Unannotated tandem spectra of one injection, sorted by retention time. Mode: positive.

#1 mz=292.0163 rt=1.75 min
225.032 = 127
224.029 = 1000
206.998 = 62
162.953 = 44
145.869 = 45
118.065 = 74
105.033 = 125
91.054 = 47
72.036 = 39
71.043 = 39
58.083 = 35
56.068 = 40

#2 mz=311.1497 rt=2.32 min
311.150 = 1000
257.797 = 90
248.900 = 149
242.055 = 81
225.091 = 156
209.070 = 90
195.894 = 65
148.185 = 69
98.919 = 63
90.977 = 202
89.085 = 62

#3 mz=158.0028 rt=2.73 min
158.003 = 24
153.956 = 66
149.985 = 24
146.961 = 134
135.946 = 237
131.974 = 169
128.951 = 455
125.961 = 73
125.003 = 1000
113.964 = 353
113.060 = 23
111.968 = 38
107.950 = 76
106.992 = 860
98.097 = 26
97.065 = 26
97.008 = 398
95.086 = 25
90.977 = 111
90.948 = 127
89.940 = 27
88.968 = 98
78.997 = 174
73.945 = 25
72.937 = 103
72.081 = 58
70.958 = 31
55.935 = 303

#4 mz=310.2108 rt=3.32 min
251.181 = 161
250.178 = 1000
149.096 = 24
93.070 = 26
85.028 = 207
81.070 = 22

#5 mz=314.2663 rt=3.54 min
314.266 = 45
304.923 = 28
254.234 = 108
220.944 = 26
204.957 = 24
178.160 = 25
168.102 = 27
142.159 = 27
130.109 = 1000
123.081 = 21
113.082 = 193
113.060 = 40
97.064 = 20
96.880 = 22
93.999 = 23
90.977 = 43
60.056 = 119

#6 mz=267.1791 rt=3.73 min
267.179 = 1000
252.052 = 84
220.049 = 72
207.147 = 210
178.139 = 84
155.107 = 65
147.065 = 76
132.987 = 92
123.081 = 134
119.034 = 76
107.086 = 85
99.105 = 64
97.065 = 66
90.977 = 107
83.022 = 148
73.029 = 66

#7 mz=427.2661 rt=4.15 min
427.266 = 1000
362.406 = 59
221.081 = 69
188.176 = 53
153.879 = 57
150.977 = 57
129.948 = 57
123.117 = 68
91.890 = 106
91.887 = 107
90.977 = 116
81.070 = 73
80.948 = 58

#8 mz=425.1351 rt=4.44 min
425.135 = 1000
336.036 = 15
298.267 = 15
288.922 = 86
220.934 = 143
213.128 = 15
111.979 = 14
90.977 = 244

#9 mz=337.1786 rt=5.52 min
337.177 = 1000
179.953 = 107
170.200 = 75
132.987 = 84
97.101 = 72
95.085 = 88
91.889 = 145
85.101 = 86
81.070 = 114
80.948 = 102
80.922 = 76
71.086 = 85
69.070 = 79
64.978 = 65

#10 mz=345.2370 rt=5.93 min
345.237 = 1000
119.086 = 14
69.070 = 5

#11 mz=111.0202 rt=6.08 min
106.015 = 27
98.961 = 21
98.007 = 248
97.009 = 495
96.009 = 67
90.948 = 20
89.002 = 450
88.004 = 1000
87.004 = 760
78.999 = 40
77.999 = 92
72.937 = 31
70.065 = 21

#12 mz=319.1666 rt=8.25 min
319.166 = 1000
305.148 = 22
268.818 = 24
252.876 = 103
242.150 = 26
225.028 = 21
224.998 = 22
219.138 = 30
184.889 = 866
182.894 = 40
182.096 = 20
165.816 = 21
97.065 = 27
90.977 = 59
61.967 = 18

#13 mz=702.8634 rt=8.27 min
430.914 = 30
362.926 = 106
294.938 = 35
227.955 = 39
226.951 = 1000
158.964 = 727
90.977 = 608

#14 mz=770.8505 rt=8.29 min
422.909 = 47
362.926 = 139
226.951 = 1000
158.964 = 364
137.181 = 70
129.894 = 51
123.988 = 51
99.112 = 49
90.977 = 393
77.883 = 47
76.967 = 46
65.089 = 38

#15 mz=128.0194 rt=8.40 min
128.019 = 84
118.968 = 31
118.035 = 136
112.967 = 144
111.968 = 521
105.003 = 82
101.025 = 28
100.024 = 127
98.014 = 69
95.031 = 39
95.012 = 61
88.953 = 74
87.956 = 21
87.055 = 36
86.993 = 52
86.964 = 31
86.956 = 72
86.006 = 1000
85.963 = 20
85.007 = 138
84.960 = 56
84.044 = 36
82.014 = 32
77.001 = 111
68.982 = 25

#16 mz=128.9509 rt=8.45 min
113.964 = 607
112.967 = 28
111.968 = 42
96.009 = 71
88.953 = 51
87.004 = 1000
86.006 = 56
77.999 = 145
60.056 = 21

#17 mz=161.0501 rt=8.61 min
161.050 = 206
150.980 = 68
146.962 = 68
141.959 = 46
140.030 = 165
139.982 = 399
139.030 = 145
138.986 = 88
138.034 = 1000
137.987 = 91
133.975 = 69
132.970 = 181
131.974 = 146
130.949 = 74
128.951 = 400
120.024 = 180
117.980 = 145
116.972 = 115
116.966 = 103
115.964 = 112
114.956 = 153
113.964 = 258
90.948 = 66
84.960 = 293
80.945 = 51
72.937 = 69
72.081 = 156
55.935 = 203

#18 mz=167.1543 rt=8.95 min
167.154 = 191
146.030 = 30
143.997 = 43
128.019 = 37
125.986 = 25
120.981 = 50
102.970 = 137
84.960 = 1000

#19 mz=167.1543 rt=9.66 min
167.154 = 135
146.030 = 22
143.997 = 57
128.019 = 39
125.986 = 42
120.981 = 46
109.065 = 21
102.970 = 135
84.960 = 1000

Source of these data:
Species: Homo sapiens
MS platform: Q Exactive
Study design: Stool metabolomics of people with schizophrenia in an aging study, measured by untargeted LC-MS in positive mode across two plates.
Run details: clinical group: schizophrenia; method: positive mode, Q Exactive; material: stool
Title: Schizophrenia and aging study
Tags: Metabolomics, Stool, LC/MS
